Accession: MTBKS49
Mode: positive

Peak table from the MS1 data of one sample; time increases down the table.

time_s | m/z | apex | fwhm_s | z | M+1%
840 | 794.431 | 3.9e1 | 4 | - | -
840 | 443.328 | 3.6e1 | 8 | - | -
840 | 923.530 | 3.4e1 | 7 | - | -
840 | 446.205 | 3.3e1 | 8 | - | -
840 | 489.354 | 9.7e1 | 27 | - | -
840 | 573.395 | 6.3e1 | 15 | - | -
840 | 635.420 | 5.9e1 | 7 | - | -
840 | 716.401 | 5.8e1 | 14 | - | -
840 | 773.400 | 4.4e1 | 4 | - | -
840 | 335.253 | 3.5e1 | 7 | - | -
840 | 710.443 | 3.5e1 | 7 | - | -
840 | 102.129 | 3.4e1 | 76 | - | -
841 | 827.515 | 7.1e1 | 6 | - | -
841 | 640.277 | 6.0e1 | 6 | - | -
841 | 754.471 | 5.6e1 | 6 | - | -
841 | 643.454 | 4.9e1 | 10 | - | -
841 | 673.431 | 4.4e1 | 5 | - | -
841 | 641.453 | 4.2e1 | 7 | - | -
841 | 958.571 | 5.6e1 | 14 | - | -
841 | 491.222 | 3.6e1 | 12 | - | -
841 | 824.937 | 3.5e1 | 3 | - | -
842 | 279.230 | 1.4e2 | 16 | - | -
842 | 825.447 | 6.9e1 | 4 | - | -
842 | 490.221 | 6.0e1 | 13 | 2 | 60
842 | 745.475 | 5.8e1 | 10 | - | -
842 | 375.167 | 5.4e1 | 6 | - | -
842 | 688.306 | 4.6e1 | 7 | - | -
842 | 820.481 | 4.3e1 | 4 | - | -
842 | 624.287 | 3.7e1 | 7 | - | -
842 | 533.359 | 3.6e1 | 9 | - | -
842 | 445.187 | 3.6e1 | 18 | - | -
842 | 587.364 | 5.0e1 | 8 | - | -
842 | 789.512 | 4.8e1 | 7 | - | -
842 | 799.467 | 4.4e1 | 7 | - | -
842 | 786.472 | 4.3e1 | 6 | - | -
843 | 919.469 | 5.8e1 | 8 | - | -
843 | 771.493 | 5.1e1 | 4 | - | -
843 | 426.196 | 4.8e1 | 8 | 2 | 45
843 | 647.386 | 3.9e1 | 3 | - | -
843 | 475.321 | 3.6e1 | 4 | - | -
843 | 760.456 | 8.5e1 | 19 | - | -
843 | 623.278 | 7.0e1 | 6 | - | -
843 | 803.489 | 6.6e1 | 11 | - | -
843 | 444.190 | 5.8e1 | 19 | - | -
843 | 791.417 | 5.2e1 | 8 | - | -
843 | 703.288 | 5.2e1 | 3 | - | -
843 | 775.419 | 3.6e1 | 4 | - | -
843 | 490.360 | 3.6e1 | 5 | - | -
843 | 223.986 | 3.6e1 | 5 | - | -
843 | 959.583 | 3.3e1 | 6 | - | -
844 | 823.444 | 1.1e2 | 16 | 2 | 81
844 | 651.414 | 8.0e1 | 19 | - | -
844 | 628.461 | 7.5e1 | 6 | 1 | 42
844 | 470.279 | 6.5e1 | 5 | - | -
844 | 741.458 | 3.6e1 | 10 | - | -
844 | 806.505 | 3.5e1 | 3 | - | -
844 | 705.286 | 3.5e1 | 4 | - | -
844 | 349.238 | 3.3e1 | 3 | - | -
844 | 826.530 | 1.3e2 | 4 | 1 | 57
844 | 875.509 | 1.1e2 | 8 | - | -
844 | 840.543 | 1.0e2 | 12 | 1 | 59
844 | 665.400 | 8.3e1 | 17 | 1 | 44
844 | 889.428 | 5.2e1 | 5 | - | -
844 | 876.529 | 4.9e1 | 5 | - | -
844 | 417.192 | 4.8e1 | 7 | 2 | 48
844 | 515.359 | 4.7e1 | 9 | - | -
844 | 859.504 | 4.4e1 | 5 | - | -
845 | 810.526 | 8.0e1 | 10 | - | -
845 | 643.448 | 5.7e1 | 4 | - | -
845 | 887.409 | 5.4e1 | 6 | - | -
845 | 335.151 | 4.6e1 | 12 | - | -
845 | 503.356 | 4.3e1 | 9 | - | -
845 | 349.150 | 3.9e1 | 10 | - | -
845 | 427.195 | 3.5e1 | 5 | - | -
845 | 555.377 | 3.4e1 | 8 | - | -
845 | 826.522 | 1.3e2 | 18 | - | -
845 | 835.437 | 1.0e2 | 2 | - | -
845 | 628.467 | 7.5e1 | 20 | - | -
845 | 584.434 | 6.8e1 | 6 | - | -
845 | 918.981 | 6.4e1 | 15 | 1 | 52
845 | 697.308 | 6.2e1 | 10 | 1 | 47
845 | 824.551 | 5.9e1 | 13 | - | -
845 | 772.493 | 4.8e1 | 7 | - | -
845 | 816.935 | 4.6e1 | 5 | - | -
845 | 763.475 | 4.5e1 | 5 | - | -
845 | 800.473 | 3.8e1 | 4 | - | -
845 | 280.246 | 3.7e1 | 6 | - | -
845 | 895.545 | 3.3e1 | 4 | - | -
846 | 997.339 | 4.5e1 | 10 | - | -
846 | 393.278 | 4.4e1 | 9 | - | -
846 | 557.379 | 4.2e1 | 5 | - | -
846 | 795.478 | 3.8e1 | 7 | - | -
846 | 555.365 | 3.6e1 | 5 | - | -
846 | 833.435 | 1.3e2 | 23 | - | -
846 | 816.442 | 9.4e1 | 20 | - | -
846 | 991.560 | 8.7e1 | 19 | - | -
846 | 575.405 | 5.3e1 | 6 | - | -
846 | 140.991 | 4.3e1 | 3 | - | -
846 | 811.528 | 3.9e1 | 9 | - | -
846 | 738.359 | 3.6e1 | 5 | - | -
846 | 654.273 | 3.4e1 | 4 | - | -
846 | 613.399 | 3.3e1 | 5 | - | -
847 | 609.450 | 1.0e2 | 15 | 1 | 55
847 | 744.479 | 9.0e1 | 8 | - | -
847 | 687.306 | 8.0e1 | 10 | - | -
847 | 665.409 | 7.3e1 | 13 | - | -
847 | 1003.598 | 6.5e1 | 22 | - | -
847 | 643.458 | 6.1e1 | 4 | - | -
847 | 245.881 | 4.7e1 | 9 | - | -
847 | 879.408 | 4.2e1 | 2 | - | -
847 | 845.422 | 3.4e1 | 8 | - | -
847 | 648.400 | 3.3e1 | 7 | - | -
847 | 910.989 | 7.0e1 | 16 | 2 | 103
847 | 897.424 | 6.3e1 | 16 | - | -
847 | 853.424 | 5.8e1 | 6 | - | -
847 | 625.433 | 5.7e1 | 6 | - | -
847 | 787.486 | 5.1e1 | 15 | - | -
847 | 805.508 | 5.0e1 | 11 | - | -
847 | 919.975 | 4.1e1 | 9 | - | -
847 | 570.452 | 3.9e1 | 16 | - | -
848 | 671.306 | 1.3e2 | 6 | - | -
848 | 762.485 | 9.7e1 | 20 | - | -
848 | 824.475 | 9.1e1 | 4 | - | -
848 | 918.477 | 7.8e1 | 16 | 1 | 90
848 | 650.419 | 6.4e1 | 5 | - | -
848 | 824.938 | 5.0e1 | 7 | - | -
848 | 659.383 | 4.8e1 | 5 | - | -
848 | 533.366 | 4.2e1 | 5 | - | -
848 | 790.537 | 3.6e1 | 6 | - | -
848 | 526.427 | 3.5e1 | 29 | - | -
848 | 1007.553 | 1.3e2 | 22 | 1 | 62
848 | 635.415 | 1.1e2 | 17 | - | -
848 | 963.521 | 5.9e1 | 10 | - | -
848 | 443.331 | 4.6e1 | 5 | - | -
848 | 475.338 | 4.0e1 | 4 | - | -
848 | 570.438 | 3.7e1 | 8 | - | -
848 | 359.224 | 3.4e1 | 3 | - | -
849 | 815.943 | 8.8e1 | 15 | 1 | 70
849 | 834.441 | 7.0e1 | 14 | - | -
849 | 355.281 | 6.5e1 | 6 | - | -
849 | 1025.500 | 5.4e1 | 4 | - | -
849 | 641.440 | 4.8e1 | 6 | - | -
849 | 912.470 | 3.8e1 | 9 | - | -
849 | 425.263 | 3.8e1 | 7 | - | -
849 | 382.251 | 3.7e1 | 5 | - | -
849 | 699.325 | 3.7e1 | 4 | - | -
849 | 377.228 | 3.7e1 | 4 | - | -
849 | 649.405 | 1.2e2 | 25 | - | -
849 | 566.407 | 1.1e2 | 7 | 1 | 33
849 | 343.225 | 7.7e1 | 16 | - | -
849 | 647.392 | 5.6e1 | 5 | - | -
849 | 347.235 | 5.4e1 | 15 | - | -
849 | 409.269 | 5.2e1 | 8 | - | -
849 | 579.379 | 4.4e1 | 11 | - | -
849 | 641.434 | 4.1e1 | 10 | - | -
849 | 140.996 | 3.9e1 | 3 | - | -
849 | 251.164 | 3.7e1 | 16 | - | -
849 | 902.472 | 3.5e1 | 8 | - | -
849 | 1027.476 | 3.3e1 | 4 | - | -
850 | 299.200 | 8.0e1 | 14 | - | -
850 | 181.122 | 6.2e1 | 18 | - | -
850 | 588.405 | 4.9e1 | 9 | - | -
850 | 654.417 | 4.9e1 | 6 | - | -
850 | 725.465 | 4.5e1 | 9 | - | -
850 | 251.167 | 3.9e1 | 4 | - | -
850 | 652.418 | 3.7e1 | 8 | - | -
850 | 899.417 | 3.7e1 | 6 | - | -
850 | 1023.508 | 3.5e1 | 13 | - | -
850 | 369.145 | 3.4e1 | 11 | - | -
850 | 502.358 | 1.2e2 | 16 | - | -
850 | 419.200 | 8.8e1 | 18 | - | -
850 | 418.701 | 8.7e1 | 24 | - | -
850 | 657.317 | 7.5e1 | 5 | - | -
850 | 771.502 | 7.4e1 | 9 | - | -
850 | 395.250 | 5.9e1 | 3 | - | -
850 | 798.532 | 4.1e1 | 11 | - | -
850 | 369.239 | 3.8e1 | 10 | - | -
850 | 641.301 | 3.2e1 | 7 | - | -
851 | 631.398 | 1.3e2 | 19 | - | -
851 | 1002.598 | 1.0e2 | 16 | - | -
851 | 881.426 | 9.2e1 | 9 | 1 | 65
851 | 514.241 | 7.4e1 | 23 | - | -
851 | 614.400 | 6.8e1 | 8 | - | -
851 | 691.436 | 5.9e1 | 7 | - | -
851 | 643.461 | 5.5e1 | 3 | - | -
851 | 883.409 | 5.4e1 | 3 | - | -
851 | 674.417 | 5.2e1 | 4 | - | -
851 | 409.275 | 4.9e1 | 12 | - | -
851 | 341.212 | 4.2e1 | 3 | - | -
851 | 987.601 | 4.0e1 | 9 | - | -
851 | 291.195 | 9.4e1 | 15 | - | -
851 | 837.422 | 6.9e1 | 10 | - | -
851 | 673.291 | 5.1e1 | 6 | - | -
851 | 887.390 | 3.8e1 | 2 | - | -
851 | 451.196 | 3.7e1 | 8 | - | -
852 | 307.219 | 8.6e1 | 6 | - | -
852 | 233.154 | 6.5e1 | 13 | - | -
852 | 316.201 | 5.4e1 | 16 | - | -
852 | 139.989 | 5.3e1 | 29 | - | -
852 | 807.447 | 5.2e1 | 9 | 2 | 80
